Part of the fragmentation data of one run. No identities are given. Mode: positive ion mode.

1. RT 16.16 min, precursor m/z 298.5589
238.865:22
252.828:55
254.298:13
255.053:57
263.177:32
268.147:100

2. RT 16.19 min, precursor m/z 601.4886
349.163:58
350.212:29
415.259:73
416.264:23
433.245:100
434.377:18
455.249:19
483.421:23
545.518:19
555.355:28
557.272:38
557.459:30
582.367:42
583.128:60
583.391:65
584.355:72
599.397:92
599.614:35

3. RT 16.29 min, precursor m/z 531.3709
215.834:19
331.044:20
349.120:82
362.718:22
375.163:34
391.337:21
397.046:19
445.136:21
467.233:19
473.283:48
483.307:28
485.326:37
487.202:23
513.136:24
514.365:24
515.274:48
516.201:26
529.390:100

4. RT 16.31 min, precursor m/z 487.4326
229.072:31
264.136:57
303.076:24
305.115:66
367.175:27
371.202:24
391.265:30
426.267:27
429.302:100
430.291:36
441.174:64
442.247:31
443.207:27
468.331:28
469.211:25
471.295:42
485.360:43
485.564:25

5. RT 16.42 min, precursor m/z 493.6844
269.087:11
381.237:100
382.223:20

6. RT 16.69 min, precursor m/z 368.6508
131.115:4
173.085:6
194.924:4
201.101:6
243.195:8
281.114:7
288.742:4
324.297:100
333.123:4
349.146:8

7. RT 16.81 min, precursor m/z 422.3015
134.127:17
148.087:7
195.103:5
322.203:7
336.224:100
337.260:32
338.197:4
350.248:12
351.248:6
377.231:8

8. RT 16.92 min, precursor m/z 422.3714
134.089:9
148.115:14
195.095:8
321.140:6
322.230:11
336.259:100
337.252:30
350.228:10
351.266:7
377.291:15

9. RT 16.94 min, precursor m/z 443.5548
261.144:100
271.107:31
311.276:31
323.265:22
362.241:25
367.321:23
379.223:26
381.294:35
383.308:32
385.188:63
385.384:37
386.201:30
397.254:49
399.216:91
424.368:65
425.259:52
426.262:38
427.280:50

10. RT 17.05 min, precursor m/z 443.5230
259.042:22
261.060:86
271.171:32
311.282:23
313.168:22
314.935:20
337.184:23
370.184:20
382.336:20
385.283:100
397.224:46
398.272:21
399.198:64
423.354:23
424.271:42
425.240:22
426.175:24
441.444:42

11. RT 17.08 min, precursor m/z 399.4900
147.046:64
149.055:20
198.985:59
217.050:48
227.161:36
253.259:16
283.183:38
296.270:29
299.112:76
300.065:15
311.298:100
327.231:19
329.025:17
341.221:68
355.204:28
368.104:26
380.303:34
381.323:28

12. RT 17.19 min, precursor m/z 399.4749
142.862:12
147.040:33
198.877:18
199.076:41
225.147:15
228.209:14
287.122:14
295.033:13
296.364:24
297.199:14
299.083:100
300.100:44
309.322:17
311.237:43
341.242:24
380.294:24
381.211:13
383.177:12

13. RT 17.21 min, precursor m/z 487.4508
203.033:24
249.191:21
264.089:48
305.063:100
306.052:27
315.150:19
383.232:19
415.152:19
425.259:31
429.274:71
441.259:56
442.358:22
443.202:31
467.373:20
469.264:31
469.835:20
471.350:58
485.277:95

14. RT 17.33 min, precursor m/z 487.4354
175.030:24
229.264:28
261.113:26
264.078:55
305.103:100
306.145:52
315.167:24
319.063:38
367.108:30
389.303:43
429.347:71
441.263:42
442.242:30
468.196:41
469.149:29
469.461:24
471.173:30
485.368:68

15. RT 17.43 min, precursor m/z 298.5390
142.084:40
213.240:100
268.271:9
270.241:37
278.240:15
280.159:85
287.740:35

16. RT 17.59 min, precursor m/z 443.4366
261.080:58
287.026:22
306.811:62
311.314:43
315.128:23
357.083:59
368.097:21
374.074:41
383.302:33
385.197:69
387.215:42
397.250:69
399.205:100
424.458:36
425.280:70
426.269:32
427.203:27
441.399:55

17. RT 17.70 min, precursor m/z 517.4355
208.976:20
279.186:22
349.140:55
350.167:43
371.145:26
433.183:28
448.903:20
459.216:39
460.318:32
467.503:29
468.466:34
471.347:20
472.674:23
473.320:54
499.244:74
500.329:38
501.433:44
515.396:100

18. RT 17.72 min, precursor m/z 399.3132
142.881:24
147.029:50
198.939:22
217.036:58
259.106:24
271.087:26
296.297:57
299.126:100
311.236:33
331.984:19
341.129:18
369.275:30
369.728:22
375.340:22
375.807:32
376.920:19
381.141:34
382.282:22

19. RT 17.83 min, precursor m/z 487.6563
163.044:100
203.023:51
219.086:56
238.798:65
265.056:83
305.117:84
359.139:80
367.050:66
406.330:62
407.203:79
429.222:79
437.439:60
441.359:59
445.076:50
469.227:68
470.316:73
471.249:70
485.788:73

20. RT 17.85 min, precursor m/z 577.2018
263.149:12
265.195:9
296.333:6
393.143:10
396.022:5
447.273:7
448.269:6
465.964:6
503.552:5
513.277:5
531.244:14
531.632:5
556.794:5
557.090:6
558.281:12
559.224:19
560.213:5
575.356:100

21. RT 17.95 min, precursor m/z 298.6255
167.054:100
184.116:40
199.024:59
199.990:33
201.150:46
223.109:36
229.241:58
239.207:71
256.115:37
261.213:37
263.272:94
265.174:47
266.054:34
273.284:50
279.138:97
280.179:74
281.131:42
295.784:65

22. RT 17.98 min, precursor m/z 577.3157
263.314:6
265.073:7
313.176:5
314.319:6
319.266:5
394.147:8
413.353:7
497.363:5
518.140:7
525.539:5
536.937:5
539.053:5
554.812:5
558.277:8
560.238:8
561.356:11
563.225:5
575.333:100

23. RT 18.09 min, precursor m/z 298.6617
141.928:41
145.147:52
180.011:45
189.168:59
193.022:55
195.058:100
200.084:49
223.240:72
227.085:90
241.989:68
252.741:79
254.178:53
261.138:83
263.103:47
273.772:87
279.087:82
279.339:98
295.262:84

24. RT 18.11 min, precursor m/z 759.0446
311.044:48
343.043:64
344.779:62
428.989:100
502.943:66
575.474:72
622.993:50
673.645:53
703.961:43
717.314:41
735.805:42
738.202:44
738.649:58
739.237:53
739.723:50
740.349:99
741.726:79
757.408:88

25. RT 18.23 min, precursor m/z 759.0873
266.922:56
350.120:45
360.186:37
362.393:46
428.974:72
442.744:51
502.971:100
665.553:45
674.194:43
711.835:49
712.268:46
713.408:89
739.376:61
740.486:55
741.096:53
741.855:49
742.560:62
757.517:57

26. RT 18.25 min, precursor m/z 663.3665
336.142:9
495.190:37
496.226:17
497.148:6
501.077:6
543.285:19
544.433:6
551.253:86
552.323:31
607.319:100
607.762:6
608.282:23
608.526:5
627.336:8
638.712:5
641.625:6
643.407:8
647.337:8

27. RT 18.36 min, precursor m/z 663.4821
495.222:23
496.185:11
496.458:5
543.344:100
544.294:28
545.324:7
551.247:47
552.273:19
607.273:62
608.284:15
616.792:5

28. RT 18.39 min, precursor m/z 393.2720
149.035:26
211.037:20
212.173:15
265.064:26
267.182:20
268.120:100
269.208:61
280.034:13
281.135:30
296.285:15
306.165:14
336.259:13
345.992:13
373.964:14
375.292:42
376.104:15
376.337:15
381.070:13

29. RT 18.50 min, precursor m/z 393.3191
134.075:24
149.193:12
209.053:13
239.207:11
251.072:24
267.085:26
268.147:100
269.086:54
281.122:18
322.139:14
328.959:12
334.060:26
335.127:31
364.313:15
368.740:11
375.258:24
376.375:24
380.958:14

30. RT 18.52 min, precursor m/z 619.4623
499.324:100
500.320:24
528.250:5
539.272:11
571.973:4
574.525:5
601.283:4

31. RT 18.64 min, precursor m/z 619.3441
364.271:6
499.323:100
499.542:14
500.381:31
517.053:6
520.698:7
521.618:6
535.652:8
538.062:6
539.268:24
545.759:5
558.691:5
571.863:6
573.642:14
594.806:5
595.975:5
597.435:7
599.075:10

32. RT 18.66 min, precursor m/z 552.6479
359.879:10
361.858:100
362.876:11
453.113:11
455.242:9
489.576:10
490.895:19
491.242:22
491.559:10
491.884:12
492.172:11
492.533:18
493.247:9
494.227:14
498.108:10
522.096:10
523.509:9
523.929:10

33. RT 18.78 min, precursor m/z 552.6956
361.905:100
362.913:12
453.022:11
472.348:11
473.184:13
489.673:11
491.117:19
492.211:21
492.900:11
493.175:13
493.553:13
494.121:28
497.274:11
499.290:12
522.963:19
523.349:14
550.770:12
552.698:24

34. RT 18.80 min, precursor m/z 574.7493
455.370:92
456.300:38
495.304:41
512.652:24
514.060:25
514.742:20
515.808:29
516.107:19
527.712:100
528.680:27
529.104:25
529.737:24
533.063:18
533.657:22
538.795:18
552.697:18
555.683:18
556.918:17

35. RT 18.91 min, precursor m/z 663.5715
495.273:30
496.227:36
543.339:33
549.252:20
551.266:97
552.245:41
563.075:11
607.314:100
607.649:13
608.244:52
615.919:14
616.482:10
616.777:10
617.731:11
635.210:8
641.599:13
643.212:11
647.372:19

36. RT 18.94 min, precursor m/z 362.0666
171.955:31
200.929:18
216.897:21
261.812:100
262.007:55
264.023:26
289.901:26
300.866:22
308.992:20
332.992:42
337.284:20
339.651:25
341.155:20
342.210:62
343.012:32
343.972:37
354.178:22
360.076:38

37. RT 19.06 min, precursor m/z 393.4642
147.174:13
155.084:14
167.119:13
171.105:12
172.115:9
199.194:10
209.109:24
211.193:11
221.235:9
225.163:12
249.959:11
250.189:10
251.131:20
267.122:29
268.150:100
269.179:87
309.122:11
335.249:20

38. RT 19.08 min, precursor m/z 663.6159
318.147:4
495.162:7
496.144:9
532.959:8
544.209:5
551.257:95
551.670:8
552.309:23
603.366:5
607.243:100
607.439:18
608.265:18
609.417:4
647.678:5
662.024:4

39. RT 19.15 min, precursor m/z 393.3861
149.947:11
201.035:17
211.138:11
215.147:15
250.180:11
251.259:10
253.100:11
254.154:10
255.022:10
267.136:34
268.115:100
269.199:46
270.106:10
294.022:10
294.867:15
335.181:29
348.212:15
375.248:11

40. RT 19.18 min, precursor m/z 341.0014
109.117:93
119.158:36
123.162:31
149.065:53
189.078:41
190.991:33
217.084:41
231.049:31
232.929:45
247.181:63
253.962:39
256.085:41
265.269:100
285.141:82
285.358:89
321.172:35
322.220:53
327.803:39

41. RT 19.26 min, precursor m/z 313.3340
109.105:85
121.991:26
133.080:22
141.990:30
155.053:29
214.865:49
221.117:27
227.209:40
237.053:23
257.284:100
268.179:56
269.053:38
270.902:48
284.147:49
285.270:70
294.011:32
296.079:37
307.741:31

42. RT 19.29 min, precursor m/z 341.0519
109.087:66
118.928:65
123.056:63
142.991:53
147.116:51
149.141:76
159.060:79
203.071:92
215.057:48
217.054:43
231.203:64
239.116:47
247.119:45
265.225:51
285.260:100
293.804:49
321.060:67
321.303:84

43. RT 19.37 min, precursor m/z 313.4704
109.084:100
135.020:36
151.897:52
163.085:41
181.022:46
187.178:50
225.939:38
238.200:44
257.237:93
268.979:29
270.116:42
283.897:38
285.928:34
289.717:51
292.959:36
302.022:39
307.710:30
311.722:70

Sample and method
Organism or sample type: Fungi
Instrument: amaZon X
Preparation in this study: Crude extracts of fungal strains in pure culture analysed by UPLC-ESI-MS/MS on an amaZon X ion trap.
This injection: method: UPLC-ESI-MS/MS, amaZon X; setting: root endosphere isolate; material: crude extract of pure fungal culture
Project: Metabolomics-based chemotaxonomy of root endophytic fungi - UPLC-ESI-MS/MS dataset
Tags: Endophytes, Fungi
